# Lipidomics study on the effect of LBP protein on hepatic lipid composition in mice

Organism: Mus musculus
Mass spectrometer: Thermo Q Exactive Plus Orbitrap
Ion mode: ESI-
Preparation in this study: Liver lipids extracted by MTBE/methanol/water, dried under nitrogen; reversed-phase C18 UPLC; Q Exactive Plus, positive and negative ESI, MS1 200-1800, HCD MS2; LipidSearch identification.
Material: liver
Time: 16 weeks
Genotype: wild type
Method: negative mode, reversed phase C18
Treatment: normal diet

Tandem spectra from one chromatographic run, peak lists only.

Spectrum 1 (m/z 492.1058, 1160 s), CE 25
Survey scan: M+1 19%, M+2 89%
moderate (10 to 50%): 220.8514, 492.1055
major (over 50%): 456.1290

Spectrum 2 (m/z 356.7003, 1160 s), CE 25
minor (up to 10%): 144.8842, 155.8494, 300.7473
moderate (10 to 50%): 310.9039
major (over 50%): 126.9031, 356.7000

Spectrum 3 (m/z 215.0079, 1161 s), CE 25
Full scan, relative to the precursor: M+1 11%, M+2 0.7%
minor (up to 10%): 214.9589, 215.0470, 215.0566
major (over 50%): 215.0078

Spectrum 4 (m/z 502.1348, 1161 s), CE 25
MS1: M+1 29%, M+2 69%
moderate (10 to 50%): 220.8515
major (over 50%): 456.1294

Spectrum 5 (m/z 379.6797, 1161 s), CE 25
minor (up to 10%): 126.9031, 379.6799
major (over 50%): 252.7758

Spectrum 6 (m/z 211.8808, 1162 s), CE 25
moderate (10 to 50%): 211.8806
major (over 50%): 126.9032

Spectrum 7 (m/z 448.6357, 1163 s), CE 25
minor (up to 10%): 83.8239, 315.3847
moderate (10 to 50%): 126.9031
major (over 50%): 448.6353

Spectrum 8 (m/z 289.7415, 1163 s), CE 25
moderate (10 to 50%): 177.9114
major (over 50%): 162.8372

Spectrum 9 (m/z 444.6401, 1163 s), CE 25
minor (up to 10%): 160.8405, 228.8308, 228.8531
major (over 50%): 126.9031

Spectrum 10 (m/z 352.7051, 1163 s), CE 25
minor (up to 10%): 146.9371, 218.8672
major (over 50%): 126.9032, 352.7050

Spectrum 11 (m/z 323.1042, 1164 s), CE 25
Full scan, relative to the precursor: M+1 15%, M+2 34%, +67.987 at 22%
minor (up to 10%): 126.9030
moderate (10 to 50%): 323.1059
major (over 50%): 265.1458

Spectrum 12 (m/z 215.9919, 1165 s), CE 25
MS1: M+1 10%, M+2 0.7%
minor (up to 10%): 125.8714, 144.0071, 157.8612
major (over 50%): 215.9917

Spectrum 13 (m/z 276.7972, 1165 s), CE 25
moderate (10 to 50%): 126.9031
major (over 50%): 276.7971

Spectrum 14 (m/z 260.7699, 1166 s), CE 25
moderate (10 to 50%): 125.0953, 187.0955
major (over 50%): 126.9032, 260.7697

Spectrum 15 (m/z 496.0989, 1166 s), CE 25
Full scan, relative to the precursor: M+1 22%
minor (up to 10%): 160.1788, 194.1452
moderate (10 to 50%): 77.0150, 100.0966, 126.9031, 222.8487, 224.8441, 271.0030, 375.0933
major (over 50%): 458.1266, 460.1243, 496.1001

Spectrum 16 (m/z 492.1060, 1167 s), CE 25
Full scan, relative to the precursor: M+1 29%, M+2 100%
minor (up to 10%): 227.7923
moderate (10 to 50%): 220.8514, 492.1062
major (over 50%): 456.1292

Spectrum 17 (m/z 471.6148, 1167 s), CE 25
minor (up to 10%): 113.0224, 126.9033, 159.0649, 215.0900, 233.1016
moderate (10 to 50%): 97.0642, 255.2310
major (over 50%): 344.7111

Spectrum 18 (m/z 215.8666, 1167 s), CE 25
moderate (10 to 50%): 144.0072
major (over 50%): 125.8714, 157.8611

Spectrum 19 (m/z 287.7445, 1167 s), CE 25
minor (up to 10%): 287.7455
major (over 50%): 160.8402

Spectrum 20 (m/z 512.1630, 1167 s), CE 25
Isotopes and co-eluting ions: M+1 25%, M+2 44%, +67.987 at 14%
moderate (10 to 50%): 130.1484, 142.1604, 167.0457, 259.1675, 377.2502, 484.1658
major (over 50%): 436.1484, 466.1583

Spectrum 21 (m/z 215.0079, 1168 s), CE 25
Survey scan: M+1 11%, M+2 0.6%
minor (up to 10%): 214.9592, 215.0562
major (over 50%): 215.0078

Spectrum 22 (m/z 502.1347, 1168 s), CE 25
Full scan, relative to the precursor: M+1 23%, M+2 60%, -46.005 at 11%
moderate (10 to 50%): 220.8519
major (over 50%): 456.1295

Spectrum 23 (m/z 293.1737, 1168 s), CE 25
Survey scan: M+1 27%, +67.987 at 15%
moderate (10 to 50%): 126.9033, 220.1452
major (over 50%): 221.1527, 236.1035, 293.1756

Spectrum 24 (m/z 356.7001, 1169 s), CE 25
minor (up to 10%): 168.0324, 187.9794, 222.8475, 280.7698
moderate (10 to 50%): 310.9033
major (over 50%): 126.9032, 356.6999

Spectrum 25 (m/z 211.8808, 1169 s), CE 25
moderate (10 to 50%): 211.8806
major (over 50%): 126.9031

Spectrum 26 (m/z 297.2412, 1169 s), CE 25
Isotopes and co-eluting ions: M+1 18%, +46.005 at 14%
minor (up to 10%): 102.9549, 111.9053, 115.1453, 126.9034, 229.1167, 253.2177, 253.2505, 279.2285
moderate (10 to 50%): 92.9263
major (over 50%): 297.2410

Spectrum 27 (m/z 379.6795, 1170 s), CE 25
minor (up to 10%): 126.9033, 379.6785
major (over 50%): 252.7758

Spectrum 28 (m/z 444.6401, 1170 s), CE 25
major (over 50%): 126.9031

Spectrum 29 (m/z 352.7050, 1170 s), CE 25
minor (up to 10%): 146.9364, 218.8656
major (over 50%): 126.9032, 352.7050

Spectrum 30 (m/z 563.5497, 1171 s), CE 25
minor (up to 10%): 98.8588, 110.9312, 221.7386, 301.5474, 563.5500
major (over 50%): 436.6457

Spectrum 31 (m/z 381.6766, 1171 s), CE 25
minor (up to 10%): 119.9454, 144.8826, 265.1454, 291.8470, 331.1802
moderate (10 to 50%): 126.9034
major (over 50%): 254.7729

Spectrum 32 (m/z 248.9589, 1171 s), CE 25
minor (up to 10%): 99.9240, 115.9191, 126.9032, 158.9373
major (over 50%): 112.9838

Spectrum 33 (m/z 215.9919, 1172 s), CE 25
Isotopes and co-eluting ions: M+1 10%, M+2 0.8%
minor (up to 10%): 125.8714, 144.0070, 157.8613
major (over 50%): 215.9915

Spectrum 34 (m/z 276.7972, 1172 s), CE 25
minor (up to 10%): 92.9262
moderate (10 to 50%): 126.9032
major (over 50%): 276.7971

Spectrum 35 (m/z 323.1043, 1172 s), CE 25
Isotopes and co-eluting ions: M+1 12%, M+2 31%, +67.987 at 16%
minor (up to 10%): 323.1066
major (over 50%): 265.1459

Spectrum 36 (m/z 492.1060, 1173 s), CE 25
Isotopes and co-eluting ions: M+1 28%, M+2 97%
minor (up to 10%): 454.1341
moderate (10 to 50%): 220.8515, 492.1046
major (over 50%): 456.1292

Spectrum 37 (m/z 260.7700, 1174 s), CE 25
minor (up to 10%): 125.0954
moderate (10 to 50%): 187.0953
major (over 50%): 126.9032, 260.7697

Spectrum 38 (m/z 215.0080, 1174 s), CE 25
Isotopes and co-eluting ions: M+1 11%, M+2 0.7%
minor (up to 10%): 214.9591, 215.0470, 215.0568
major (over 50%): 215.0078

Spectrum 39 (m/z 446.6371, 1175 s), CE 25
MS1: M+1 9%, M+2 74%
minor (up to 10%): 174.9533, 229.8103
major (over 50%): 126.9032

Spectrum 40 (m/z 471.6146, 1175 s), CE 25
minor (up to 10%): 113.0225, 126.9032, 159.0643, 215.0908, 233.1012
moderate (10 to 50%): 97.0641, 255.2311
major (over 50%): 344.7109

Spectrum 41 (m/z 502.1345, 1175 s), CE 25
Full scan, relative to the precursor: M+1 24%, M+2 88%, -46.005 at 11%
moderate (10 to 50%): 220.8511
major (over 50%): 456.1293

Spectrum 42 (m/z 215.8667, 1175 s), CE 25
moderate (10 to 50%): 144.0071
major (over 50%): 125.8714, 157.8612

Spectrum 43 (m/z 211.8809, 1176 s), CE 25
moderate (10 to 50%): 211.8807
major (over 50%): 126.9031

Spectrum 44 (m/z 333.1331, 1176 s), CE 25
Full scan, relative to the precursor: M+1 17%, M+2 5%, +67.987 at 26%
major (over 50%): 265.1458

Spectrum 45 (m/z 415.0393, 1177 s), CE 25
minor (up to 10%): 157.0260
moderate (10 to 50%): 265.1452, 415.0380
major (over 50%): 126.9033

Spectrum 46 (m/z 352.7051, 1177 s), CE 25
minor (up to 10%): 146.9366
major (over 50%): 126.9032, 352.7050

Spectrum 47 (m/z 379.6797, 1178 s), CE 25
minor (up to 10%): 126.9034
major (over 50%): 252.7758

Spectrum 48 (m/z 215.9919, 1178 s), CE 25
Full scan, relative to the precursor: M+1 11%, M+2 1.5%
minor (up to 10%): 125.8714, 144.0072, 157.8612
major (over 50%): 215.9918

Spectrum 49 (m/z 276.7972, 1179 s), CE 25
moderate (10 to 50%): 126.9031
major (over 50%): 276.7972

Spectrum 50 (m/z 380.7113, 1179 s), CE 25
major (over 50%): 126.9031, 380.7114

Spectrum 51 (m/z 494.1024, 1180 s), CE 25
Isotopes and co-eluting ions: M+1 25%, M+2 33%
minor (up to 10%): 89.0149, 126.9037, 221.9016, 289.8873, 300.1118
moderate (10 to 50%): 220.8516, 222.8488, 456.1301
major (over 50%): 458.1263, 494.1031

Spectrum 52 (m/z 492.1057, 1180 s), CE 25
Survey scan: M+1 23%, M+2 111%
minor (up to 10%): 228.8746
moderate (10 to 50%): 220.8514, 492.1065
major (over 50%): 456.1292

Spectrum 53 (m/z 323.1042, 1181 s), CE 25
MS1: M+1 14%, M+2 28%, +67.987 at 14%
moderate (10 to 50%): 323.1034
major (over 50%): 265.1458

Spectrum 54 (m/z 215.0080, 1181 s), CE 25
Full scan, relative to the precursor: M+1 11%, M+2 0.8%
minor (up to 10%): 214.9588, 215.0466, 215.0571
major (over 50%): 215.0078

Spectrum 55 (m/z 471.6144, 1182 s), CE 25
minor (up to 10%): 113.0231, 126.9029, 159.0643, 215.0895, 233.1012
moderate (10 to 50%): 97.0641, 255.2298
major (over 50%): 344.7110

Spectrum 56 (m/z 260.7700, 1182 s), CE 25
minor (up to 10%): 226.9910
moderate (10 to 50%): 125.0954, 187.0958
major (over 50%): 126.9031, 260.7698

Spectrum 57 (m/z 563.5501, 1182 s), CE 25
minor (up to 10%): 98.2594, 301.5121, 301.5454
major (over 50%): 436.6457

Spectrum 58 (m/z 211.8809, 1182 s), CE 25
moderate (10 to 50%): 211.8808
major (over 50%): 126.9032

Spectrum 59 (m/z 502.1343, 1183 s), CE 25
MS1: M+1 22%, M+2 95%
minor (up to 10%): 126.9028, 231.7683
moderate (10 to 50%): 220.8510
major (over 50%): 456.1295

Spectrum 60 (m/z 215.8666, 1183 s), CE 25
moderate (10 to 50%): 144.0071
major (over 50%): 125.8714, 157.8612
